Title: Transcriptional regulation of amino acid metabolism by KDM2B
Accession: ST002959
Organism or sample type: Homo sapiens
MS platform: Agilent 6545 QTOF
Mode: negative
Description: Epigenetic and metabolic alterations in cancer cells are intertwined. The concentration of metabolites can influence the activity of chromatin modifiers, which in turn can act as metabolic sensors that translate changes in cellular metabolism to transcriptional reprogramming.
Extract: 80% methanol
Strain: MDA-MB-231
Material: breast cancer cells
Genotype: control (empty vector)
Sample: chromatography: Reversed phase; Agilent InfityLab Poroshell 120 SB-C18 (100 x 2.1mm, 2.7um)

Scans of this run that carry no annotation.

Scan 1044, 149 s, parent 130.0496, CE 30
59.9476/31%;84.0800/48%;88.0391/100%.

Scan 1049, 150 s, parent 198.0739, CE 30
78.9575/8%;130.0859/100%;131.0892/5%;155.0813/4%;162.8389/5%.

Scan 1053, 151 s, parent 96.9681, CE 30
78.9576/100%.

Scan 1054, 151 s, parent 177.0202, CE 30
78.9576/100%;100.0072/11%;101.0039/94%;131.0140/6%;133.0298/15%;146.0246/23%;158.9252/34%;175.0043/18%.

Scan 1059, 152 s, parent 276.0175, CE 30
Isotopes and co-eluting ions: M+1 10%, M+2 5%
103.9184/20%;128.0334/8%;161.0460/7%;186.0214/100%;200.0549/6%;204.0317/19%;218.0652/16%;230.0120/25%;240.0478/6%;248.0231/65%.

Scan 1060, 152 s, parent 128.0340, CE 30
56.0252/7%;71.3000/17%;72.5244/6%;80.1801/6%;85.5176/5%;128.0335/100%.

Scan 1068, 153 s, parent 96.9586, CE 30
78.9576/100%;96.9586/56%.

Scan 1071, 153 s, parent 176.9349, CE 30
78.9576/89%;100.0072/11%;101.0039/100%;131.0140/6%;133.0296/16%;146.0245/26%;158.9252/32%;175.0045/20%;176.9351/48%.

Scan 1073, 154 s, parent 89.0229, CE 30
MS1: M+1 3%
60.9917/1%;71.0125/3%;72.9918/1%;87.0069/2%;89.0227/100%.

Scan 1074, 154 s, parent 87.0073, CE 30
57.3633/11%;69.7458/10%;71.3668/13%;73.6750/10%;76.7249/11%;79.8495/11%;81.9671/11%;87.0071/100%.

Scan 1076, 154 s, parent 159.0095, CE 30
61.9868/1%;75.0070/2%;97.0647/1%;100.0071/8%;101.0040/16%;102.9871/1%;114.9878/2%;130.9827/8%;159.0089/100%.

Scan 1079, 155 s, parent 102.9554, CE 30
59.0122/18%;73.0280/100%;87.0239/10%.

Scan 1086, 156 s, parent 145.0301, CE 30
55.9410/4%;87.0246/19%;101.0039/19%;102.0547/7%;145.0304/100%.

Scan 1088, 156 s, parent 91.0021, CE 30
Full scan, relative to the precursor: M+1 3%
52.7049/50%;56.1033/46%;71.7873/58%;72.9918/100%;74.7195/60%;79.0329/50%.

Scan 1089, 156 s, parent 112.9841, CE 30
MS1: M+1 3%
68.9944/100%;112.9839/5%.

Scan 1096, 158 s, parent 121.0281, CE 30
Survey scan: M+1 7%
67.8298/1%;69.1327/1%;70.9796/1%;71.5892/3%;84.9214/1%;87.7967/1%;100.2094/1%;121.0284/100%.

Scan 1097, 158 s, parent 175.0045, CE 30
72.9914/15%;75.0070/6%;100.0073/32%;101.0040/48%;118.9648/7%;131.0143/7%;145.0289/18%;146.0248/46%;146.9598/100%.

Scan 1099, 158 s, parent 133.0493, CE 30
55.9105/16%;58.0229/18%;71.0125/58%;76.9773/16%;87.0069/56%;96.9677/20%;107.0353/61%;133.0487/100%.

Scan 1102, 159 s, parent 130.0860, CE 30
60.0406/13%;72.1022/19%;109.8892/13%;130.0860/100%.

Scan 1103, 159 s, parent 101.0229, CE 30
55.9938/60%;57.0330/100%;60.0177/55%;90.9159/62%.

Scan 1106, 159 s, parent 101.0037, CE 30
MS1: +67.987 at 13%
51.9439/5%;57.0330/6%;82.9736/5%;101.0038/100%.

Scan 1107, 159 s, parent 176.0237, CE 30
72.9918/6%;78.9576/85%;100.0071/28%;101.0039/100%;131.0140/8%;133.0299/11%;145.0289/10%;146.0247/54%;146.9597/24%;158.9252/36%.

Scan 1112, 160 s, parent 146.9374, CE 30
70.5398/100%;102.9475/84%;118.2496/45%;124.8643/42%.

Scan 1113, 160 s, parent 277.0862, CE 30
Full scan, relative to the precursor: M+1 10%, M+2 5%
67.8829/6%;70.9926/6%;128.0334/12%;148.0421/100%;167.0823/33%;198.0597/6%;211.0725/8%;215.0845/20%;259.0755/66%;277.0853/11%.

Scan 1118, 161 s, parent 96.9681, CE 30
78.9576/100%.

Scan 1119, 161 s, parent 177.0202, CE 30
70.0273/5%;78.9576/89%;100.0069/11%;101.0038/100%;131.0140/7%;133.0298/13%;141.8675/5%;146.0261/25%;158.9251/31%;175.0045/18%.

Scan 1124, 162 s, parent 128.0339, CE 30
51.9137/9%;70.3001/44%;79.1222/9%;88.5127/8%;97.7238/10%;99.0605/10%;128.0334/100%.

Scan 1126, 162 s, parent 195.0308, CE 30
89.0034/5%;130.9914/3%;160.8407/100%.

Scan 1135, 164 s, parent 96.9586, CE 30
78.9576/100%;96.9586/60%.

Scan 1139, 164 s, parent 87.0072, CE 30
57.7040/13%;72.8536/16%;83.0504/14%;87.0069/100%.

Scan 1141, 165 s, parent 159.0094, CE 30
61.9868/1%;72.9912/1%;75.0070/2%;97.0647/1%;100.0071/6%;101.0039/15%;102.9871/2%;115.0193/2%;130.9828/5%;159.0089/100%.

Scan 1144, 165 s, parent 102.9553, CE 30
57.0330/100%;59.0122/34%;60.0217/27%;73.0279/60%.

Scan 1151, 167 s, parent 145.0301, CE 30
87.0246/30%;101.0029/16%;145.0306/100%.

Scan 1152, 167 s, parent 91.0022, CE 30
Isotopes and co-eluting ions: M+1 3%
50.7439/100%;63.1910/99%;80.5279/88%.

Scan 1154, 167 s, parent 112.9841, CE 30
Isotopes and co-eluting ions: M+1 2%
68.9944/100%;112.9837/6%.

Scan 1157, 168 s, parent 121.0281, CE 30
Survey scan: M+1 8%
58.9928/1%;70.0106/2%;93.0324/2%;108.0209/2%;112.1480/1%;121.0284/100%.

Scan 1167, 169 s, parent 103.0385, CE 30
57.0331/73%;72.1004/10%;79.6448/7%;103.0387/100%.

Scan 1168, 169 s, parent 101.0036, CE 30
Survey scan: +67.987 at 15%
57.1792/6%;59.5237/6%;72.1010/10%;75.2628/6%;82.9808/6%;92.6768/5%;101.0039/100%.

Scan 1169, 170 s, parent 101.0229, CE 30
57.0330/100%;72.8507/68%;85.7619/43%.

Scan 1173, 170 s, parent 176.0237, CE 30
78.9576/67%;100.0071/27%;101.0038/100%;131.0142/9%;133.0297/9%;145.0283/7%;146.0245/49%;146.9596/24%;158.9252/27%;174.0072/6%.

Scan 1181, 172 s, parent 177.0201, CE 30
78.9576/78%;100.0071/13%;101.0039/100%;131.0144/7%;133.0299/13%;141.8679/5%;146.0247/23%;158.9233/27%;175.0044/19%.

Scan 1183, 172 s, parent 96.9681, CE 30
78.9576/100%.

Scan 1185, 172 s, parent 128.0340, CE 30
50.7158/8%;71.4664/14%;117.4994/9%;128.0334/100%.

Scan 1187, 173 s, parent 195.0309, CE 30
89.0035/5%;130.9913/3%;160.8407/100%.

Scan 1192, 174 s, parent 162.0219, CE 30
84.0441/62%;86.0087/16%;87.0054/25%;99.0437/13%;101.0037/100%;117.9987/21%;119.0140/33%;125.8722/12%;157.8625/16%;162.0195/65%.

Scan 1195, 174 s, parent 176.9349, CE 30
78.9577/65%;100.0071/14%;101.0039/100%;131.0142/7%;133.0298/14%;141.8676/5%;146.0245/32%;158.9252/25%;175.0042/20%;176.9351/40%.

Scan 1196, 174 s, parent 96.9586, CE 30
78.9576/100%;96.9586/63%.

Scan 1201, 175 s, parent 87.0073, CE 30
62.0415/13%;72.0319/14%;81.0915/16%;87.0068/100%.

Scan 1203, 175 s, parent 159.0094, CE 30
59.0122/1%;61.9868/1%;70.1001/1%;97.0647/2%;100.0071/7%;101.0039/14%;102.9871/2%;114.9878/2%;130.9825/7%;159.0089/100%.

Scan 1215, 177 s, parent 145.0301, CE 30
76.9401/4%;87.0246/25%;101.0039/18%;102.0547/6%;145.0305/100%.

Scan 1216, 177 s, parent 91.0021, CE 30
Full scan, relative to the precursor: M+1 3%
59.0608/21%;63.0692/25%;70.3280/100%;72.9918/28%;75.6370/23%;76.7255/23%.

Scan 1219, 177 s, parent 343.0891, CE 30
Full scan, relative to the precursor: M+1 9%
50.9327/3%;52.0175/3%;71.9456/4%;73.0593/3%;75.0070/14%;135.0300/31%;169.2103/3%;174.0248/3%;267.0753/100%;268.0761/7%.

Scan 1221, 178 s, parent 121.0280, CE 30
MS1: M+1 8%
70.4062/6%;82.9385/1%;83.5878/1%;108.0209/2%;115.7352/1%;121.0284/100%.

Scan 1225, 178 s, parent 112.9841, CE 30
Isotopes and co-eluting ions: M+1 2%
68.9944/100%;112.9840/6%.

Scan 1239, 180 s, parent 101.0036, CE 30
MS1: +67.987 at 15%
57.0330/8%;63.9607/4%;70.0851/5%;78.0237/5%;101.0038/100%.

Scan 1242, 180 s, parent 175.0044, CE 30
72.9913/15%;75.0069/8%;100.0072/41%;101.0039/62%;117.0345/4%;118.9651/6%;130.9418/9%;145.0290/19%;146.0247/47%;146.9598/100%.

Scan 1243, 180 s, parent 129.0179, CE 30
60.1688/28%;72.8524/29%;76.7026/32%;81.2830/25%;85.0284/100%;94.9888/28%;123.7443/26%.

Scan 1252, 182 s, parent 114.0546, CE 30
57.0817/3%;63.0806/3%;68.9944/100%;71.0125/10%;114.0543/9%.

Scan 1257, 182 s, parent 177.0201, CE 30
78.9577/59%;100.0072/13%;101.0039/100%;131.0141/7%;133.0300/12%;146.0247/19%;158.9234/22%;175.0045/22%.

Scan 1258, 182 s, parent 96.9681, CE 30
78.9576/100%.

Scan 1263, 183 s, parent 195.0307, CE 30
61.0089/4%;71.0125/4%;89.0037/9%;114.0544/66%;115.0580/9%;116.0594/7%;116.9985/4%;130.9913/7%;160.8407/100%.

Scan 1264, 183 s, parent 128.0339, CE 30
71.8970/14%;85.0284/16%;102.8950/9%;128.0336/100%.

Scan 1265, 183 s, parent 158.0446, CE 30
71.0126/38%;83.0124/10%;86.0231/7%;89.0227/7%;97.0284/6%;100.0071/14%;101.0040/49%;114.0544/100%;115.0193/5%;130.9828/15%.

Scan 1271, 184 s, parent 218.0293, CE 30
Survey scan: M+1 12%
69.9251/22%;101.0039/9%;112.9840/15%;139.0557/8%;140.0517/80%;159.8585/6%;199.0229/5%;200.0198/100%;201.0219/8%;218.0316/20%.

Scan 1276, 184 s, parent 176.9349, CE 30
78.9576/58%;100.0071/16%;101.0038/100%;131.0141/6%;133.0297/12%;146.0261/25%;158.9250/20%;175.0043/21%;176.9350/30%.

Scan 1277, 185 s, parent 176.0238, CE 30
78.9577/63%;100.0071/30%;101.0039/100%;131.0142/8%;133.0300/12%;145.0290/8%;146.0246/50%;146.9597/24%;158.9234/22%;174.0074/5%.

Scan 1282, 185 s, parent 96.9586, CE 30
78.9576/100%;96.9586/72%.

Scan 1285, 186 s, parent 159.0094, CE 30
71.0119/3%;83.0124/3%;88.0391/2%;97.0647/2%;100.0073/6%;101.0039/16%;102.9871/2%;114.0542/5%;130.9830/6%;159.0089/100%.

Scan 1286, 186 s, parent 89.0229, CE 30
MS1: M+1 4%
60.9917/2%;70.1018/3%;71.0125/3%;87.0069/2%;89.0227/100%.

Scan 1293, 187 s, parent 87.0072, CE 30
50.0110/14%;79.6995/14%;87.0071/100%.

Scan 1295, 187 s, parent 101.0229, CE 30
57.0330/72%;72.1010/100%;73.0279/74%.

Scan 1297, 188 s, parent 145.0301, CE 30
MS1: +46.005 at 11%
72.9912/4%;87.0246/17%;101.0037/21%;145.0304/100%.

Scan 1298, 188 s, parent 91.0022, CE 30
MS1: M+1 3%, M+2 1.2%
51.0563/77%;63.5681/93%;72.9918/100%.

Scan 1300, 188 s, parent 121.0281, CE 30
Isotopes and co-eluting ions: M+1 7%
65.3332/1%;68.4616/1%;71.6065/3%;94.0285/2%;97.1736/2%;104.3699/1%;121.0284/100%.

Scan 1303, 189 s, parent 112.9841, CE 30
68.9945/100%;112.9838/6%.

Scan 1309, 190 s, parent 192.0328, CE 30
71.0125/4%;72.9918/3%;90.9325/4%;102.9476/12%;114.0544/100%;115.0580/4%;147.0071/9%;158.0449/6%;192.0322/7%.

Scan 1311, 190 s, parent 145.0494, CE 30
87.0248/87%;101.0041/100%.

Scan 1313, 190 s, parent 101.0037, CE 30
57.2925/6%;58.8286/5%;62.7941/5%;64.4212/5%;71.5910/12%;101.0037/100%.

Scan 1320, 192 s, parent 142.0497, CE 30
60.9524/18%;75.0070/32%;139.9857/20%;142.0502/100%.

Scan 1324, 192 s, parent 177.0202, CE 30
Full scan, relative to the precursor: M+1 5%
78.9576/50%;100.0071/12%;101.0039/100%;131.0143/7%;133.0300/6%;141.8675/6%;146.0247/23%;158.9233/18%;175.0043/18%.

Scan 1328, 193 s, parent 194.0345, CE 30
61.0089/3%;89.0035/6%;130.9911/4%;160.8407/100%.

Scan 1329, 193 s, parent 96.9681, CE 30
78.9576/100%.

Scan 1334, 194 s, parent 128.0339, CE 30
50.5024/10%;53.1369/10%;56.3055/11%;71.5904/26%;73.6816/10%;74.4062/11%;86.6447/10%;94.4946/12%;112.4607/10%;128.0333/100%.

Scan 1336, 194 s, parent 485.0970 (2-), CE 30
78.9575/46%;96.9686/24%;128.0349/30%;143.0446/41%;179.0455/16%;210.0871/16%;272.0881/20%;306.0794/17%;346.0547/100%;408.0095/14%.

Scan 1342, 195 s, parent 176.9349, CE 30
78.9576/49%;100.0071/14%;101.0038/100%;131.0142/7%;133.0297/8%;141.8674/4%;146.0262/28%;158.9250/16%;175.0044/20%;176.9350/26%.

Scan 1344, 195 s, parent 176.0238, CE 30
78.9576/49%;100.0070/28%;101.0038/100%;131.0138/6%;133.0296/7%;145.0284/6%;146.0262/49%;146.9597/29%;158.9252/17%;174.0075/6%.

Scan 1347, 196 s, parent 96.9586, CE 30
78.9576/100%;96.9586/73%.

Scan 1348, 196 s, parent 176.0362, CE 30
78.9576/42%;100.0071/27%;101.0038/100%;131.0141/8%;133.0299/8%;146.0262/43%;146.9595/8%;158.9251/17%;174.0067/5%;176.0352/7%.

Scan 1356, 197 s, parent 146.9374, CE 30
71.0488/86%;77.1043/64%;87.0069/100%;87.9240/77%;101.0039/77%;102.9475/88%;136.0311/86%.

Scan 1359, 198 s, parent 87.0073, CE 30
50.7261/14%;51.5980/14%;54.0905/14%;65.4355/13%;72.1056/16%;80.8558/17%;87.0072/100%.

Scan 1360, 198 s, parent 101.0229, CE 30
57.0330/100%;63.4768/53%;87.1534/49%;87.2894/54%.

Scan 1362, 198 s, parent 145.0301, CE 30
86.0276/6%;87.0245/21%;100.0071/4%;101.0035/21%;145.0304/100%.

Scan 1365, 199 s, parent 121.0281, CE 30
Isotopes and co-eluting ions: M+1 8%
67.2826/1%;69.2053/1%;72.4325/2%;86.5209/2%;94.0285/2%;99.6080/1%;121.0284/100%.

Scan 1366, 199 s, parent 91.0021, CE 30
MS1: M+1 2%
50.0590/89%;71.4172/100%;87.2870/76%.

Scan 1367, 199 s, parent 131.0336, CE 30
58.0267/11%;69.0331/16%;78.0452/14%;87.0439/100%;131.0340/33%.

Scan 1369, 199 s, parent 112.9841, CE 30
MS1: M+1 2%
68.9945/100%;112.9841/6%.

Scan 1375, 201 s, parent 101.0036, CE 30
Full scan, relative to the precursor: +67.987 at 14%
57.0330/9%;57.9120/5%;72.9995/5%;101.0038/100%.

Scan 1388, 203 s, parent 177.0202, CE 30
78.9577/45%;100.0072/14%;101.0039/100%;131.0139/6%;133.0299/6%;141.8676/6%;146.0246/22%;158.9253/18%;175.0043/21%.

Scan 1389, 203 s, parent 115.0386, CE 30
56.1176/76%;60.6659/68%;62.2459/73%;66.7260/73%;72.8554/100%;80.0645/69%;86.5851/71%.

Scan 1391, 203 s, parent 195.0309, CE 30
61.0087/4%;89.0035/5%;116.9985/4%;130.9911/4%;160.8407/100%;190.9999/3%;193.0159/3%.
